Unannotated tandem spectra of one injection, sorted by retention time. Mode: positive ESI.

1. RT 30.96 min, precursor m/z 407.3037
360.1180 (100), 361.1575 (28), 362.2241 (4)

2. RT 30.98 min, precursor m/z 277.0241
163.1064 (8), 214.9283 (16), 217.0587 (100), 258.8616 (12)

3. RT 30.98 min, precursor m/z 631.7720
216.9869 (5), 248.9736 (57), 276.9840 (15), 378.2045 (8), 406.0877 (100)

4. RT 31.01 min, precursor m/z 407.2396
360.1065 (100), 361.1629 (27), 362.1897 (3)

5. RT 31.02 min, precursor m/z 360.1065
211.0765 (21), 260.9527 (14), 262.0907 (12), 276.0243 (4), 305.1822 (5), 342.9772 (100)

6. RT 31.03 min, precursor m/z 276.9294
199.0106 (4), 215.0086 (3), 216.9859 (100), 259.0770 (14)

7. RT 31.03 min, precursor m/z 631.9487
249.0410 (57), 277.0311 (17), 378.1491 (7), 406.2642 (100)

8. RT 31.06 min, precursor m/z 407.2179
360.1594 (100), 361.0888 (28), 362.1784 (5)

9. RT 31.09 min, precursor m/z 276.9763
140.0206 (4), 199.1658 (9), 216.9771 (100), 259.0520 (18)

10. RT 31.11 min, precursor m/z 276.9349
135.0488 (4), 149.1555 (6), 165.0592 (7), 198.9777 (6), 216.9527 (100), 219.0218 (16), 231.0381 (10), 257.0766 (6), 259.0691 (18)

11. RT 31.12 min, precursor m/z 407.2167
360.1026 (100), 361.2136 (27), 362.2414 (4)

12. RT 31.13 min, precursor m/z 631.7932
216.9756 (5), 248.9689 (59), 276.9745 (14), 378.2448 (8), 406.1469 (100)

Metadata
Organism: Natranaeroarchaeum aerophilus
Acquired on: LTQ XL
Sample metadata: material: archaeal biomass lipid extract; setting: hypersaline lake isolate
Project: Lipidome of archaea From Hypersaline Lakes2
